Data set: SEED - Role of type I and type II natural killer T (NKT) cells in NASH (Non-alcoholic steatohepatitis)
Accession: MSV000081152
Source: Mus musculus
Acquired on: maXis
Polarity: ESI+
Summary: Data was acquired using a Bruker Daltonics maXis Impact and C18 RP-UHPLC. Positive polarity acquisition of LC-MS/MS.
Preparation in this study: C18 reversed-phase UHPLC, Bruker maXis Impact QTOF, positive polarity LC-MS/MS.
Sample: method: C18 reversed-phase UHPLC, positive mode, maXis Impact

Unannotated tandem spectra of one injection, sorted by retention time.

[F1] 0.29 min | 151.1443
质荷比 | 相对强度
58.0691 | 0.14
76.0779 | 1.00
77.0774 | 0.05
84.0834 | 0.04
86.9949 | 0.03
106.0645 | 0.03
109.0519 | 0.12
119.0350 | 0.04
133.0292 | 0.04
133.0502 | 0.07
134.0579 | 0.04
135.0299 | 0.15
135.0516 | 0.04

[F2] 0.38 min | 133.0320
质荷比 | 相对强度
77.0138 | 0.04
92.0250 | 0.21
94.0384 | 0.05
109.0509 | 0.09
119.0349 | 1.00

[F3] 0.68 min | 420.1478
质荷比 | 相对强度
159.0275 | 0.05
258.0938 | 0.23
265.9867 | 0.04
279.9999 | 0.07
420.1469 | 1.00

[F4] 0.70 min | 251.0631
质荷比 | 相对强度
84.0836 | 0.05
110.0734 | 0.06
136.0629 | 0.11
158.0252 | 0.05
162.0758 | 0.14
164.0697 | 0.06
164.9980 | 0.08
176.0703 | 0.06
198.9279 | 0.14
201.0176 | 0.06
216.9396 | 0.27
233.0944 | 0.06
234.9521 | 1.00
235.9501 | 0.07

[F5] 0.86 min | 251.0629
质荷比 | 相对强度
91.0528 | 0.03
119.0347 | 0.04
136.0618 | 1.00
137.0643 | 0.06
162.0787 | 0.03
198.9308 | 0.03
216.9393 | 0.07
234.9511 | 0.32
235.9500 | 0.03

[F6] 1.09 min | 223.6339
质荷比 | 相对强度
84.0817 | 0.05
84.9603 | 0.03
89.0405 | 0.02
91.0562 | 0.02
106.0680 | 0.05
107.0498 | 0.03
108.0479 | 0.02
116.0501 | 0.19
134.0595 | 0.26
136.0414 | 0.03
144.0445 | 0.24
145.0462 | 0.02
152.9533 | 0.04
162.0555 | 1.00
163.0585 | 0.06
164.0323 | 0.09
174.9823 | 0.05
184.9695 | 0.03

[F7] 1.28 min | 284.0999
质荷比 | 相对强度
120.0821 | 0.10
121.0844 | 0.08
135.0316 | 0.07
136.0779 | 0.04
152.0567 | 1.00
153.0405 | 0.05
153.0587 | 0.05
263.8983 | 0.12

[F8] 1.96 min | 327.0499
质荷比 | 相对强度
110.9773 | 0.11
146.9990 | 0.08
161.0112 | 0.05
164.9972 | 0.20
173.0205 | 0.05
183.0077 | 0.48
201.0179 | 0.84
202.0219 | 0.05
211.0023 | 0.06
219.0281 | 1.00
220.0332 | 0.08
229.0144 | 0.08
237.0422 | 0.06
247.0258 | 0.13
264.1276 | 0.04
265.0759 | 0.06
269.0416 | 0.04

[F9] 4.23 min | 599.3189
质荷比 | 相对强度
86.0981 | 0.46
110.0718 | 0.69
120.0814 | 0.33
136.0746 | 0.17
141.1031 | 0.16
155.1169 | 0.27
183.1138 | 0.31
200.1404 | 1.00
201.1193 | 0.14
215.1355 | 0.16
217.0838 | 0.14
223.1557 | 0.14
228.1337 | 0.29
229.1560 | 0.16
294.1447 | 0.15
312.1552 | 0.25
330.1631 | 0.12
391.2013 | 0.44

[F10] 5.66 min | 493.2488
质荷比 | 相对强度
133.1028 | 0.06
135.1156 | 0.06
175.1473 | 0.06
357.2782 | 0.06
411.2233 | 0.08
413.2365 | 0.06
429.2341 | 0.17
431.2599 | 0.07
447.2416 | 0.37
448.2442 | 0.10
449.2555 | 0.19
451.0772 | 0.07
465.1780 | 0.06
465.2527 | 1.00
466.2554 | 0.23
467.2614 | 0.15
483.2690 | 0.18
484.2663 | 0.06

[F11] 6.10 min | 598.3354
质荷比 | 相对强度
146.0612 | 0.28
162.0547 | 1.00
163.0595 | 0.14
190.0499 | 0.65
191.0517 | 0.07
208.0596 | 0.99
209.0626 | 0.09
337.2579 | 0.07
355.2639 | 0.62
356.2639 | 0.21
529.3027 | 0.06
531.2973 | 0.07
545.2766 | 0.08
547.2992 | 0.06
575.2953 | 0.11
577.3392 | 0.17
578.3527 | 0.07
595.3600 | 0.06

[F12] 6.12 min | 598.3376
质荷比 | 相对强度
146.0588 | 0.28
162.0549 | 1.00
163.0556 | 0.08
190.0491 | 0.65
191.0537 | 0.11
208.0596 | 0.94
209.0626 | 0.14
245.1506 | 0.06
355.2158 | 0.05
355.2636 | 0.76
356.2647 | 0.20
511.3133 | 0.12
529.3109 | 0.09
530.3199 | 0.05
531.3243 | 0.06
547.3310 | 0.11
575.3179 | 0.05
577.3382 | 0.06

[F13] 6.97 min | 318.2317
质荷比 | 相对强度
83.0885 | 0.59
91.0557 | 0.45
95.0861 | 0.76
105.0707 | 0.32
107.0870 | 0.39
109.1019 | 1.00
119.0862 | 0.50
121.1010 | 0.41
123.1160 | 0.35
128.9854 | 0.92
133.1004 | 0.61
135.1165 | 0.52
145.0997 | 0.33
146.9951 | 0.32
147.1155 | 0.80
149.1308 | 0.40
273.1392 | 0.32
309.1745 | 0.44

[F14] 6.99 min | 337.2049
质荷比 | 相对强度
83.0895 | 0.01
95.0864 | 0.01
110.9763 | 0.01
119.0900 | 0.01
123.0458 | 0.01
133.1014 | 0.01
146.9945 | 0.01
151.1127 | 0.01
165.0075 | 0.01
175.1434 | 0.01
199.0641 | 0.01
239.0953 | 0.01
257.1032 | 0.02
289.1910 | 0.01
319.1933 | 0.29
320.1964 | 0.04
335.1890 | 0.03
337.2043 | 1.00

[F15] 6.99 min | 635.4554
质荷比 | 相对强度
337.2049 | 0.82
338.2084 | 0.16
355.2153 | 1.00
356.2185 | 0.20
357.2190 | 0.03
635.4559 | 0.04

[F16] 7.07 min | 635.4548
质荷比 | 相对强度
337.2056 | 0.62
338.2075 | 0.11
352.1895 | 0.03
355.2161 | 1.00
356.2180 | 0.21
357.2188 | 0.02
373.2261 | 0.04
635.4598 | 0.04

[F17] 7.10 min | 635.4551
质荷比 | 相对强度
242.2827 | 0.04
261.0992 | 0.02
319.1939 | 0.03
337.2052 | 0.55
338.2081 | 0.15
339.2057 | 0.03
352.1866 | 0.03
355.2158 | 1.00
356.2194 | 0.24
357.2240 | 0.04
373.2234 | 0.03
635.4540 | 0.05

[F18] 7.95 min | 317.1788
质荷比 | 相对强度
109.1051 | 0.07
128.9845 | 0.11
133.9893 | 0.05
146.9950 | 0.07
165.0054 | 0.07
243.0957 | 0.05
245.1019 | 0.10
297.1381 | 0.07
317.1797 | 1.00

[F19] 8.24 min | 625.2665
质荷比 | 相对强度
393.9709 | 0.02
413.9739 | 0.02
475.9938 | 0.04
477.9901 | 0.04
540.0058 | 0.13
558.0148 | 0.04
622.0287 | 1.00
623.0322 | 0.23
625.2635 | 0.04

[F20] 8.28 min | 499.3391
质荷比 | 相对强度
155.0134 | 0.03
343.1900 | 0.03
370.2014 | 0.03
372.2146 | 0.08
373.2185 | 0.03
484.3035 | 0.04
497.3233 | 0.05
499.3385 | 1.00

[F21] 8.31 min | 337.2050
质荷比 | 相对强度
130.9982 | 0.11
143.0031 | 0.06
154.9990 | 0.08
157.0161 | 0.09
159.0136 | 0.06
166.9965 | 0.05
169.0174 | 0.06
170.9977 | 0.05
174.9911 | 0.11
185.0101 | 0.06
189.0050 | 0.15
191.0009 | 0.06
199.0006 | 0.06
201.0021 | 0.08
225.0415 | 0.06
319.1953 | 0.17
320.2000 | 0.08
337.2046 | 1.00

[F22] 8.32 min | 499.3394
质荷比 | 相对强度
242.1197 | 0.02
337.2079 | 0.02
372.2151 | 0.12
373.2210 | 0.03
481.3325 | 0.02
484.3069 | 0.03
485.3099 | 0.02
497.3177 | 0.02
497.3607 | 0.03
499.3392 | 1.00

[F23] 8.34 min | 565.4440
质荷比 | 相对强度
293.2081 | 0.16
294.2122 | 0.03
295.2249 | 0.11
296.2283 | 0.02
563.3760 | 0.01
565.4441 | 1.00

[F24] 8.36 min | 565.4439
质荷比 | 相对强度
161.1307 | 0.01
293.2070 | 0.15
294.2098 | 0.02
295.2239 | 0.17
296.2267 | 0.03
337.2007 | 0.01
562.4959 | 0.01
563.4330 | 0.03
565.4437 | 1.00

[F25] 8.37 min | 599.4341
质荷比 | 相对强度
279.2343 | 0.04
319.1956 | 0.18
320.1980 | 0.05
337.2052 | 1.00
338.2096 | 0.20
339.2137 | 0.03
355.2141 | 0.13
356.2173 | 0.02

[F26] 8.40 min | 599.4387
质荷比 | 相对强度
235.2058 | 0.02
279.2276 | 0.06
319.1931 | 0.19
320.1976 | 0.04
337.2039 | 1.00
338.2074 | 0.22
341.1973 | 0.02
355.2136 | 0.13
356.2173 | 0.02

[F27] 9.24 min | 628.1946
质荷比 | 相对强度
73.0485 | 0.12
167.0549 | 0.11
223.0635 | 0.63
224.0635 | 0.12
225.0432 | 0.25
281.0522 | 0.12
285.0081 | 0.37
286.0110 | 0.10
299.0609 | 0.59
300.0609 | 0.17
301.0598 | 0.08
355.0696 | 1.00
356.0692 | 0.42
357.0674 | 0.22
359.0279 | 0.28
360.0288 | 0.09
371.1018 | 0.22
373.0823 | 0.09

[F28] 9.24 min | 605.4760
质荷比 | 相对强度
307.2235 | 0.14
308.2279 | 0.02
321.2394 | 0.09
322.2422 | 0.02
603.4100 | 0.06
605.4742 | 1.00

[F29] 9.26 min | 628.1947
质荷比 | 相对强度
73.0491 | 0.08
167.0539 | 0.09
223.0635 | 0.56
224.0641 | 0.12
225.0430 | 0.34
266.9981 | 0.09
281.0520 | 0.14
285.0085 | 0.43
286.0104 | 0.10
297.0849 | 0.08
299.0619 | 0.54
300.0610 | 0.15
301.0605 | 0.08
355.0691 | 1.00
356.0721 | 0.37
357.0668 | 0.17
359.0271 | 0.23
371.1004 | 0.23

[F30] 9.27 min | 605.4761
质荷比 | 相对强度
307.2247 | 0.20
321.2419 | 0.08
603.3989 | 0.07
605.4762 | 1.00

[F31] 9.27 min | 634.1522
质荷比 | 相对强度
73.0499 | 0.09
167.0549 | 0.09
223.0631 | 0.16
224.0606 | 0.12
225.0386 | 0.09
225.0634 | 0.19
227.0418 | 0.09
287.0038 | 0.09
288.0040 | 0.10
299.0662 | 0.11
300.0608 | 0.13
301.0557 | 0.16
355.0720 | 0.08
356.0686 | 0.17
357.0695 | 0.15
358.0674 | 0.24
359.0696 | 0.12
634.1481 | 1.00

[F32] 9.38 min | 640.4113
质荷比 | 相对强度
87.0445 | 0.11
390.8556 | 0.05
617.4036 | 0.05
640.4102 | 1.00

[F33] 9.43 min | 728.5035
质荷比 | 相对强度
117.0906 | 0.09
175.1314 | 0.04
389.2516 | 0.05
505.3389 | 0.05
563.3857 | 0.04
728.4985 | 1.00

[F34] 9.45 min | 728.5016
质荷比 | 相对强度
175.1322 | 0.04
447.3037 | 0.06
621.4207 | 0.04
679.4655 | 0.08
728.5018 | 1.00

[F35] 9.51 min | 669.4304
质荷比 | 相对强度
87.0446 | 0.21
646.4287 | 0.07
647.4356 | 0.05
669.4311 | 1.00

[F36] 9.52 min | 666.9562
质荷比 | 相对强度
87.0451 | 1.00
88.0486 | 0.23
203.1295 | 0.37
646.4256 | 0.31
646.9380 | 0.20

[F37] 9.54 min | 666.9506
质荷比 | 相对强度
87.0461 | 1.00
117.0912 | 0.28
203.1291 | 0.29

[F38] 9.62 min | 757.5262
质荷比 | 相对强度
117.0926 | 0.09
175.1331 | 0.06
226.9520 | 0.05
389.2517 | 0.05
563.3773 | 0.05
757.5193 | 1.00

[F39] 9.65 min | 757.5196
质荷比 | 相对强度
117.0903 | 0.08
157.1231 | 0.05
505.3184 | 0.03
563.3824 | 0.04
679.4612 | 0.06
757.5182 | 1.00

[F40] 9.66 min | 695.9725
质荷比 | 相对强度
87.0443 | 1.00
203.1273 | 0.46
675.4542 | 0.54
675.9485 | 0.48

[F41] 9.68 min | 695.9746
质荷比 | 相对强度
87.0446 | 1.00
117.0928 | 0.28
203.1259 | 0.27
261.1682 | 0.25
582.7148 | 0.28
675.4498 | 0.27
675.9515 | 0.26

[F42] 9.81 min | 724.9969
质荷比 | 相对强度
87.0461 | 1.00
200.1209 | 0.20
203.1301 | 0.37
704.9749 | 0.14

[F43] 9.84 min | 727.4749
质荷比 | 相对强度
87.0435 | 0.18
88.0473 | 0.03
200.1234 | 0.04
203.1275 | 0.06
341.1919 | 0.03
475.2817 | 0.03
704.4747 | 0.06
705.4788 | 0.03
724.8266 | 0.05
725.1424 | 0.04
725.4872 | 0.05
727.4753 | 1.00

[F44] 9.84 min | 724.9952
质荷比 | 相对强度
87.0452 | 1.00
117.0933 | 0.36
145.0835 | 0.16
203.1261 | 0.33
341.1924 | 0.15
704.4618 | 0.18
704.9617 | 0.22

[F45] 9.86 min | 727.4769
质荷比 | 相对强度
87.0453 | 0.16
200.1179 | 0.05
203.1290 | 0.08
319.2115 | 0.04
341.1939 | 0.03
704.4639 | 0.04
704.9746 | 0.04
724.8176 | 0.10
725.1448 | 0.08
725.4885 | 0.14
727.4728 | 1.00

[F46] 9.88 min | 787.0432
质荷比 | 相对强度
99.0830 | 0.04
117.0915 | 0.05
157.1021 | 0.04
175.1335 | 0.04
233.1759 | 0.06
244.1692 | 0.05
273.1871 | 0.03
313.2034 | 0.03
389.2490 | 0.04
447.2942 | 0.06
505.3309 | 0.04
506.3363 | 0.03
563.3767 | 0.06
621.4124 | 0.08
679.4507 | 0.03
738.4980 | 0.04
785.5344 | 0.15
787.0445 | 1.00

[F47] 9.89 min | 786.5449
质荷比 | 相对强度
81.0328 | 0.04
115.0746 | 0.03
117.0914 | 0.07
157.1024 | 0.04
157.1237 | 0.05
175.1308 | 0.04
186.1244 | 0.03
233.1759 | 0.05
313.2001 | 0.03
331.2135 | 0.03
389.2518 | 0.04
505.3356 | 0.07
563.3806 | 0.03
621.4289 | 0.03
786.5432 | 1.00

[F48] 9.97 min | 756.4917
质荷比 | 相对强度
87.0448 | 0.14
200.1186 | 0.03
261.1714 | 0.03
457.2729 | 0.04
733.4966 | 0.06
756.4960 | 1.00

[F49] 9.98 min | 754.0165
质荷比 | 相对强度
87.0459 | 1.00
203.1243 | 0.54
261.1678 | 0.25
319.2123 | 0.21

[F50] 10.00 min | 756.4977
质荷比 | 相对强度
87.0450 | 0.18
145.0860 | 0.03
203.1268 | 0.04
261.1722 | 0.04
341.1962 | 0.03
417.2535 | 0.04
591.3769 | 0.02
733.4922 | 0.03
734.5055 | 0.03
756.4977 | 1.00

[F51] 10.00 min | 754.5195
质荷比 | 相对强度
87.0450 | 1.00
203.1241 | 0.20
734.0057 | 0.16
751.4940 | 0.14

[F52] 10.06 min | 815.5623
质荷比 | 相对强度
117.0911 | 0.06
157.1028 | 0.03
157.1217 | 0.04
175.1326 | 0.04
186.1241 | 0.04
331.2064 | 0.02
389.2555 | 0.04
447.2922 | 0.03
505.3322 | 0.07
563.3773 | 0.06
564.3843 | 0.03
621.4204 | 0.06
622.4155 | 0.02
679.4590 | 0.04
737.4936 | 0.05
738.5202 | 0.02
795.5349 | 0.03
815.5622 | 1.00

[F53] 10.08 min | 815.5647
质荷比 | 相对强度
117.0888 | 0.03
157.1007 | 0.02
157.1238 | 0.02
175.1331 | 0.04
186.1241 | 0.04
215.1446 | 0.02
389.2506 | 0.06
447.2880 | 0.07
505.3353 | 0.08
563.3718 | 0.04
564.3819 | 0.02
621.4216 | 0.06
677.4531 | 0.02
679.4555 | 0.06
680.4566 | 0.03
737.4922 | 0.03
738.5098 | 0.03
815.5623 | 1.00

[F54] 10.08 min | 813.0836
质荷比 | 相对强度
99.0830 | 0.39
117.0932 | 0.54
157.1027 | 0.57
157.1231 | 0.41
175.1314 | 0.41
186.1262 | 0.36
215.1426 | 0.36
233.1743 | 0.66
273.1831 | 0.35
389.2562 | 0.66
390.2513 | 0.33
447.2941 | 1.00
505.3330 | 0.99
563.3749 | 0.54
621.4196 | 0.63
679.4657 | 0.57
737.4894 | 0.48
795.5417 | 0.38

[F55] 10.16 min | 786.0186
质荷比 | 相对强度
87.0464 | 0.27
117.0919 | 0.03
145.0870 | 0.04
200.1207 | 0.06
203.1290 | 0.04
261.1681 | 0.03
319.2148 | 0.03
341.1915 | 0.04
475.2954 | 0.04
591.3738 | 0.03
762.5233 | 0.04
763.5043 | 0.04
786.0177 | 1.00

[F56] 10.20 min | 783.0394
质荷比 | 相对强度
87.0448 | 1.00
117.0916 | 0.10
203.1283 | 0.17
301.0599 | 0.10
357.0767 | 0.10
361.0303 | 0.12
781.1887 | 0.41
783.0360 | 0.13

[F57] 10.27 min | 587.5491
质荷比 | 相对强度
558.0099 | 0.02
587.5502 | 1.00

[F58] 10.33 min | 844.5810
质荷比 | 相对强度
117.0908 | 0.04
157.1035 | 0.04
175.1342 | 0.06
186.1248 | 0.07
233.1735 | 0.03
331.2172 | 0.03
389.2516 | 0.08
447.2926 | 0.11
505.3343 | 0.05
563.3718 | 0.05
564.3826 | 0.04
621.4153 | 0.07
622.4208 | 0.04
679.4612 | 0.03
737.5011 | 0.06
738.4922 | 0.03
795.5473 | 0.03
844.5836 | 1.00

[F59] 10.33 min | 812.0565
质荷比 | 相对强度
87.0452 | 1.00
145.0831 | 0.13
203.1269 | 0.31
261.1682 | 0.23
707.4684 | 0.12

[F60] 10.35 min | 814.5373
质荷比 | 相对强度
87.0448 | 0.23
200.1225 | 0.05
203.1265 | 0.05
229.1420 | 0.05
261.1669 | 0.03
649.4283 | 0.05
812.0685 | 0.03
812.5591 | 0.03
814.5364 | 1.00
